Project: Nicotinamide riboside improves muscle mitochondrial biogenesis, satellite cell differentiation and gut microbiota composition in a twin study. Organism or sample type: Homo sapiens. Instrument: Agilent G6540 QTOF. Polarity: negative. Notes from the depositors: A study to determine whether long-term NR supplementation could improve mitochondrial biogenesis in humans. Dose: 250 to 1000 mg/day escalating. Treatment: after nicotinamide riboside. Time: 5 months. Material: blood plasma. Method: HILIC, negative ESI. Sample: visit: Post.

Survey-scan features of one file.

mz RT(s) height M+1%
582.993 5 1.3e3 -
348.991 5 9.9e2 -
554.999 7 1.2e3 -
488.998 7 1.1e3 -
783.011 7 1.0e3 -
705.004 7 9.3e2 -
496.998 7 1.2e3 -
557.003 7 1.0e3 -
761.008 7 9.6e2 -
593.000 7 9.5e2 -
336.985 7 8.7e2 -
803.004 7 8.2e2 -
307.001 8 1.2e3 -
518.993 8 1.1e3 -
869.004 8 9.3e2 -
733.007 8 9.0e2 -
859.006 8 8.4e2 -
727.001 8 1.2e3 -
506.992 8 1.0e3 -
809.006 8 9.5e2 -
764.998 8 9.4e2 -
330.997 8 8.5e2 -
588.993 9 1.1e3 -
278.990 9 8.6e2 -
533.001 10 1.2e3 -
480.992 10 1.1e3 -
650.994 10 1.0e3 -
240.991 10 1.0e3 -
589.002 10 9.3e2 -
611.005 11 9.8e2 -
684.998 11 9.5e2 -
478.992 11 8.8e2 -
745.001 11 1.1e3 -
274.991 11 9.5e2 -
266.991 12 1.1e3 -
380.988 12 1.1e3 -
530.997 12 1.1e3 -
312.993 12 9.2e2 -
340.994 13 1.2e3 -
430.998 13 1.2e3 -
663.003 13 9.5e2 -
701.001 13 8.5e2 -
537.003 13 1.2e3 -
330.992 13 1.1e3 -
342.987 14 1.3e3 -
476.997 14 1.1e3 -
414.999 14 1.0e3 -
807.003 14 9.2e2 -
805.002 14 8.2e2 -
408.997 15 1.2e3 -
693.011 15 9.3e2 -
304.992 15 7.9e2 -
550.998 15 9.5e2 -
338.997 15 8.8e2 -
904.991 15 8.2e2 -
404.997 16 9.8e2 -
779.011 16 8.0e2 -
698.996 16 9.9e2 -
508.998 17 1.1e3 -
432.996 17 1.1e3 -
486.991 17 9.8e2 -
765.009 17 9.0e2 -
445.002 17 8.9e2 -
494.996 17 8.6e2 -
286.992 17 8.0e2 -
344.984 18 1.2e3 -
633.002 18 1.2e3 -
524.994 18 1.1e3 -
648.998 18 1.0e3 -
771.009 18 1.0e3 -
430.993 18 9.5e2 -
292.990 18 9.2e2 -
392.986 19 1.2e3 -
119.036 19 9.9e2 -
300.992 19 1.2e3 -
536.996 19 1.0e3 -
951.012 19 9.1e2 -
663.003 19 8.7e2 -
907.010 19 8.4e2 -
1033.989 19 8.1e2 -
334.990 20 1.1e3 -
521.003 20 9.4e2 -
638.994 20 9.2e2 -
288.998 20 8.6e2 -
851.008 20 8.5e2 -
444.993 21 1.1e3 -
639.003 21 1.0e3 -
724.997 21 8.3e2 -
483.000 21 1.1e3 -
849.006 21 8.1e2 -
618.992 21 7.9e2 -
300.997 22 1.2e3 -
366.991 22 8.7e2 -
789.006 22 8.1e2 -
550.992 22 1.2e3 -
653.005 22 9.2e2 -
829.013 23 8.8e2 -
283.000 23 8.1e2 -
1141.224 24 1.2e3 -
286.989 26 1.2e3 -
